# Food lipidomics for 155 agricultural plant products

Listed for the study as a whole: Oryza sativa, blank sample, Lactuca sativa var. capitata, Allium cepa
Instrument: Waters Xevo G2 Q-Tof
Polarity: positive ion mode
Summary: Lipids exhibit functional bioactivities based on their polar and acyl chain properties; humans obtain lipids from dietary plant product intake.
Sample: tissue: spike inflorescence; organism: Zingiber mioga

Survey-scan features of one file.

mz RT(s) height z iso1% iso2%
1010.6981 288 8.5e2 - - -
1018.6874 288 6.8e2 - - -
1010.7525 288 6.7e2 1 98 -
170.1295 288 5.5e2 - - -
937.7011 288 4.1e2 - - -
1117.7702 290 2.0e3 - - -
1119.7786 290 1.9e3 - - -
1050.7394 290 1.5e3 - - -
838.6263 290 1.0e3 - - -
445.3655 290 9.2e2 - - -
713.4934 290 6.2e2 - - -
1218.8572 290 4.0e2 - - -
1099.7757 292 2.0e3 - - -
1102.7432 292 2.0e3 - - -
763.6010 292 1.5e3 - - -
918.6556 292 1.3e3 - - -
781.5627 292 1.0e3 - - -
839.6356 292 9.3e2 - - -
1145.8209 292 8.8e2 1 61 -
601.4532 292 6.2e2 - - -
1254.8619 292 5.9e2 - - -
775.5886 292 5.9e2 - - -
1148.8189 292 3.5e2 - - -
692.5247 294 1.5e3 - - -
1293.9196 294 1.1e3 - - -
1106.8399 294 1.1e3 - - -
1106.7863 294 1.0e3 - - -
1063.7741 296 1.9e3 - - -
1120.7965 296 1.4e3 - - -
673.4621 296 9.8e2 - - -
984.7129 296 9.1e2 - - -
936.6765 296 9.0e2 - - -
778.5471 296 7.3e2 - - -
1135.8055 296 5.7e2 - - -
995.7141 296 5.6e2 - - -
1146.7856 296 5.5e2 - - -
1143.7878 296 5.4e2 - - -
788.5211 296 4.2e2 - - -
147.9324 299 1.3e3 - - -
1031.7750 299 6.7e2 - - -
962.6868 299 6.4e2 - - -
1153.8205 299 4.9e2 - - -
1020.7171 301 1.8e3 - - -
1292.9246 301 1.7e3 - - -
1084.7595 301 1.6e3 - - -
1050.7657 301 1.3e3 - - -
1066.7805 301 9.3e2 - - -
1124.8078 301 5.8e2 - - -
618.4457 301 4.7e2 - - -
1096.7499 301 4.6e2 - - -
1084.7766 303 2.4e3 - - -
1060.7867 303 2.3e3 - - -
1119.8172 303 9.0e2 - - -
1096.7929 303 7.8e2 - - -
719.5342 303 7.4e2 - - -
427.3800 303 5.2e2 - - -
934.6574 305 7.5e2 - - -
1237.8857 305 6.8e2 - - -
1293.9492 305 6.0e2 - - -
1130.7806 305 5.9e2 - - -
1236.8692 305 5.5e2 - - -
824.6598 305 4.4e2 - - -
1019.7060 307 2.0e3 - - -
800.6287 307 1.3e3 - - -
1119.7831 307 1.2e3 - - -
1098.7663 307 5.3e2 - - -
678.5935 309 1.4e3 - - -
840.6336 309 1.3e3 - - -
1026.7187 309 9.6e2 - - -
882.6519 309 4.4e2 - - -
757.5600 311 2.0e3 - - -
1036.6989 311 7.3e2 - - -
699.4922 311 4.3e2 - - -
742.5776 313 2.3e3 - - -
326.2473 313 1.7e3 - - -
391.2864 313 1.2e3 - - -
1092.7589 313 9.4e2 - - -
1127.7995 313 5.0e2 - - -
1036.7744 316 1.2e3 - - -
1027.7331 316 1.2e3 - - -
792.5578 316 7.4e2 - - -
692.5171 318 1.4e3 1 27 -
1081.7838 318 1.2e3 1 62 -
1101.8015 318 1.2e3 - - -
995.7199 318 8.0e2 - - -
1129.8120 318 7.5e2 - - -
1229.8818 318 7.2e2 - - -
1084.7572 318 6.3e2 - - -
974.7110 318 6.1e2 - - -
1067.7564 320 1.8e3 - - -
1095.7954 320 1.3e3 - - -
149.9323 320 9.5e2 - - -
1133.8297 320 7.9e2 1 80 -
1227.8629 320 6.1e2 - - -
1294.9243 320 4.9e2 - - -
1074.7746 321 1.8e3 - - -
1007.7390 321 1.0e3 - - -
1119.7941 321 9.7e2 - - -
712.6335 321 9.1e2 - - -
1097.7999 321 8.8e2 - - -
1131.8314 321 7.1e2 - - -
1543.9494 321 5.0e2 - - -
1019.7498 322 1.9e3 - - -
691.5073 322 1.8e3 - - -
1089.7998 322 1.7e3 1 65 -
688.4864 322 1.5e3 - - -
1074.7960 322 1.5e3 - - -
852.6709 322 1.1e3 - - -
994.7239 322 1.1e3 - - -
601.4346 322 9.0e2 - - -
1149.8380 322 6.4e2 - - -
918.6810 322 4.7e2 - - -
575.4845 324 1.6e3 - - -
617.5088 324 1.3e3 - - -
1050.7428 324 1.3e3 - - -
600.4481 324 1.0e3 - - -
552.5051 324 9.5e2 - - -
1030.7703 324 8.5e2 - - -
989.7217 324 7.7e2 - - -
918.6347 324 6.6e2 - - -
1048.7129 324 4.8e2 - - -
1099.8045 325 2.3e3 1 92 -
1045.7356 325 1.9e3 1 56 -
149.9299 325 1.0e3 - - -
1132.8308 325 7.0e2 - - -
1046.7085 327 1.4e3 - - -
977.7403 327 1.4e3 - - -
1021.6908 327 1.4e3 - - -
766.5546 327 9.5e2 - - -
790.6356 327 7.1e2 - - -
1066.7431 330 2.5e3 - - -
1103.8157 330 1.7e3 - - -
1068.7477 330 1.1e3 - - -
1069.7686 330 1.0e3 - - -
964.7357 330 9.8e2 - - -
1104.6261 330 8.3e2 - - -
1032.7570 332 2.5e3 - - -
1024.7394 332 2.5e3 1 64 -
1067.7274 332 1.0e3 - - -
800.6150 332 1.0e3 - - -
900.6611 332 8.9e2 - - -
1200.8587 332 7.1e2 - - -
789.6290 332 5.7e2 - - -
812.6068 332 4.9e2 - - -
171.1497 332 4.8e2 - - -
778.5478 332 4.5e2 - - -
718.5426 334 2.2e3 - - -
621.5465 334 1.4e3 - - -
1048.7490 334 7.8e2 - - -
190.9590 334 7.3e2 - - -
1102.8325 334 7.0e2 - - -
1055.7667 334 5.2e2 - - -
603.5333 336 2.5e3 1 49 -
949.7364 336 2.3e3 - - -
1021.7531 336 1.1e3 - - -
1034.7492 336 9.4e2 - - -
830.6601 336 7.8e2 - - -
573.4876 336 6.9e2 - - -
1306.9101 336 5.8e2 - - -
414.3025 336 5.2e2 - - -
1349.9395 338 8.0e2 - - -
1325.9499 338 5.4e2 - - -
1059.8013 338 4.4e2 - - -
1311.9316 338 3.8e2 - - -
1283.9084 338 3.6e2 - - -
1116.8213 339 2.3e3 1 61 -
1110.8097 339 1.9e3 1 69 -
1332.9325 339 1.4e3 1 44 -
1113.7904 339 9.7e2 - - -
785.5754 339 9.5e2 - - -
787.5967 339 9.2e2 - - -
1060.7846 339 7.5e2 - - -
1032.7293 339 7.4e2 - - -
1080.7730 339 6.1e2 - - -
1310.9521 339 5.4e2 - - -
1074.7356 339 4.8e2 - - -
1067.7703 341 2.1e3 - - -
590.5506 341 1.7e3 - - -
1087.8209 341 1.2e3 - - -
1030.7460 341 1.1e3 - - -
1008.7202 341 1.0e3 - - -
1029.7348 341 9.3e2 - - -
1101.8241 341 7.0e2 - - -
1096.8055 341 6.5e2 - - -
1313.9450 341 6.3e2 - - -
719.5365 341 6.1e2 - - -
900.6797 341 5.0e2 - - -
1094.7782 341 4.2e2 - - -
804.6645 343 2.2e3 - - -
990.7084 343 2.2e3 - - -
1001.7356 343 2.0e3 - - -
995.7785 343 2.0e3 - - -
391.2803 343 1.2e3 - - -
704.6185 343 9.2e2 - - -
1231.9210 343 8.1e2 - - -
1283.9323 343 6.6e2 - - -
1397.9617 343 3.5e2 - - -
1004.7629 346 1.1e3 - - -
1029.7754 346 9.7e2 - - -
1058.7734 346 8.9e2 - - -
941.7319 346 8.4e2 - - -
1354.9530 346 7.2e2 - - -
1051.7317 347 1.7e3 - - -
1365.9569 347 5.5e2 - - -
1348.9258 347 4.7e2 - - -
1019.7673 349 1.7e3 - - -
788.6045 349 9.1e2 - - -
1023.7107 349 8.3e2 - - -
826.6674 349 7.6e2 - - -
900.6451 349 7.2e2 - - -
697.4695 349 6.9e2 - - -
1312.9236 349 6.1e2 - - -
992.7606 350 2.5e3 - - -
149.0236 350 1.3e3 - - -
600.4373 350 1.0e3 - - -
634.5382 350 6.8e2 - - -
1033.7740 350 4.2e2 - - -
1355.9605 350 3.9e2 - - -
765.6268 352 1.8e3 - - -
991.7623 352 1.5e3 - - -
302.2170 352 1.3e3 - - -
953.7427 352 1.2e3 - - -
1170.8469 352 1.1e3 - - -
615.4973 352 1.0e3 - - -
761.5801 352 9.3e2 - - -
1357.9548 352 6.6e2 - - -
718.5321 353 2.2e3 - - -
767.6175 353 1.1e3 - - -
1333.9358 353 9.2e2 - - -
1334.9671 353 9.1e2 - - -
1218.8739 353 7.9e2 - - -
1084.8293 353 7.4e2 - - -
713.4929 353 6.9e2 - - -
362.2764 353 6.4e2 - - -
1096.7586 353 5.4e2 - - -
784.6340 355 2.0e3 - - -
1429.0098 355 1.9e3 1 141 -
785.6456 355 1.6e3 - - -
785.5980 355 1.3e3 - - -
869.7008 355 1.1e3 - - -
1402.9530 355 1.0e3 - - -
1569.0735 355 9.4e2 1 91 -
1332.9135 355 8.5e2 - - -
1432.0230 355 6.0e2 - - -
1089.8170 357 2.4e3 - - -
1351.9728 357 1.5e3 1 70 -
1299.9228 357 1.4e3 - - -
1069.7946 357 1.1e3 - - -
1323.9292 357 8.5e2 - - -
1115.8099 357 8.0e2 - - -
1383.9609 357 6.2e2 - - -
1101.8049 357 6.2e2 - - -
188.9611 357 4.9e2 - - -
1034.7697 359 1.8e3 1 45 33
691.5079 359 1.7e3 - - -
1169.8222 359 1.5e3 - - -
1282.9145 359 1.4e3 - - -
1143.8211 359 1.1e3 - - -
1063.7866 359 1.1e3 - - -
778.6407 359 1.1e3 - - -
754.6246 359 1.0e3 - - -
1333.9643 359 9.9e2 - - -
1359.9553 359 9.9e2 - - -
1221.8733 359 9.6e2 - - -
1119.8464 359 9.5e2 - - -
981.7896 359 8.7e2 - - -
993.7242 359 8.6e2 - - -
171.1528 359 6.1e2 - - -
1156.8326 359 6.1e2 - - -
840.6698 359 5.6e2 - - -
1145.8438 359 5.2e2 - - -
1342.9420 359 4.7e2 - - -
1003.7743 361 2.2e3 - - -
283.2065 361 2.2e3 - - -
1116.8407 361 1.9e3 - - -
319.2280 361 1.6e3 - - -
391.2836 361 1.5e3 - - -
716.6070 361 1.2e3 - - -
673.4849 361 9.5e2 - - -
1050.7697 361 8.0e2 1 75 -
1296.9291 361 7.9e2 - - -
1300.9444 361 7.6e2 - - -
1217.8914 361 6.8e2 - - -
1004.7165 361 6.5e2 - - -
787.5930 361 6.3e2 - - -
1219.9021 361 4.9e2 - - -
1429.9925 362 2.4e3 - - -
361.2719 362 2.3e3 - - -
1118.8532 362 2.2e3 1 54 -
576.5031 362 1.1e3 - - -
968.7387 362 1.1e3 - - -
303.2299 362 7.2e2 - - -
967.7610 363 1.9e3 - - -
608.5235 363 1.2e3 - - -
1126.7965 363 1.0e3 - - -
782.6551 363 8.0e2 - - -
603.5339 363 8.0e2 - - -
1314.9294 363 8.0e2 - - -
781.5545 363 7.8e2 - - -
1341.9545 363 7.3e2 - - -
1335.9767 363 6.9e2 - - -
1163.8511 363 4.9e2 - - -
1360.9989 363 4.3e2 - - -
968.7680 364 2.1e3 - - -
1296.9110 364 8.0e2 - - -
1127.8240 366 1.1e3 - - -
573.4788 366 9.8e2 - - -
1097.8027 366 6.6e2 - - -
1372.9579 366 4.0e2 - - -
967.7751 367 2.2e3 1 92 -
573.4883 367 1.1e3 - - -
1030.7688 367 1.0e3 - - -
111.0925 367 7.3e2 - - -
761.5901 367 7.2e2 - - -
190.9556 367 5.6e2 - - -
1138.8612 367 5.2e2 - - -
993.7834 369 1.3e3 - - -
1027.7410 369 1.1e3 - - -
1418.9649 369 1.1e3 1 87 -
634.5477 369 9.7e2 - - -
1187.8713 369 9.5e2 - - -
1323.9461 369 7.9e2 - - -
1315.9488 369 5.2e2 - - -
847.7045 369 5.1e2 - - -
994.7988 371 2.0e3 - - -
830.6607 371 1.8e3 - - -
1027.7590 371 1.7e3 - - -
1152.8199 371 1.6e3 - - -
1297.9385 371 1.6e3 1 119 86
1431.0141 371 1.3e3 - - -
1141.8132 371 9.5e2 - - -
955.7527 371 9.3e2 - - -
599.5034 371 9.2e2 - - -
1197.8714 371 8.6e2 - - -
1401.9500 371 8.5e2 - - -
1280.9150 371 6.5e2 - - -
1080.8207 371 6.0e2 1 103 -
1161.8311 371 4.5e2 - - -
1374.9610 371 4.3e2 - - -
1170.8460 373 2.5e3 1 73 -
1169.8453 373 1.7e3 - - -
1053.7645 373 1.6e3 - - -
716.5247 373 1.5e3 - - -
1010.7654 373 1.2e3 - - -
1158.8486 373 1.2e3 - - -
1142.8331 373 1.2e3 - - -
1130.8783 373 1.0e3 - - -
978.7808 373 1.0e3 - - -
1062.8207 373 6.3e2 - - -
1175.8417 373 6.0e2 - - -
1281.9463 373 4.7e2 - - -
1076.8304 375 2.4e3 - - -
1122.7967 375 1.7e3 - - -
1460.9513 375 1.7e3 - - -
1571.0928 375 1.5e3 1 79 57
694.6271 375 1.5e3 - - -
1131.8775 375 1.3e3 - - -
784.5941 375 1.1e3 - - -
1135.8048 375 1.0e3 - - -
902.7522 375 8.2e2 - - -
1462.9799 375 6.4e2 - - -
1374.9870 375 6.2e2 - - -
1124.8111 375 6.0e2 - - -
1393.9740 375 5.1e2 - - -
1218.8978 375 4.5e2 - - -
1303.9528 375 3.9e2 - - -
1036.7889 377 1.6e3 - - -
448.2840 377 1.4e3 - - -
1140.8405 377 9.6e2 - - -
1375.9921 377 9.6e2 - - -
1177.8831 377 9.1e2 1 71 -
1204.8819 377 6.8e2 - - -
752.6213 377 4.3e2 - - -
372.2516 378 1.2e3 - - -
1187.8561 378 1.1e3 1 109 -
1460.9928 378 8.8e2 - - -
752.5897 378 8.8e2 - - -
715.5105 378 7.8e2 - - -
1446.9968 378 7.8e2 - - -
1317.9419 378 6.9e2 - - -
1101.8284 378 6.1e2 - - -
1129.8210 378 5.9e2 - - -
1203.8639 378 4.1e2 - - -
1190.8790 380 1.9e3 - - -
934.7154 380 1.1e3 - - -
712.4967 380 9.2e2 1 46 -
1317.9665 380 8.5e2 - - -
111.0944 380 4.5e2 - - -
1351.9671 380 3.9e2 - - -
693.5285 380 3.9e2 - - -
1189.8562 381 2.0e3 - - -
600.4423 381 1.4e3 - - -
713.6906 381 1.1e3 - - -
169.1321 381 6.9e2 - - -
981.7379 381 5.5e2 - - -
1321.9458 381 4.6e2 - - -
171.1476 381 4.4e2 - - -
1144.8704 381 2.5e3 - - -
1030.7873 381 2.2e3 1 84 35
727.5643 381 2.0e3 1 36 -
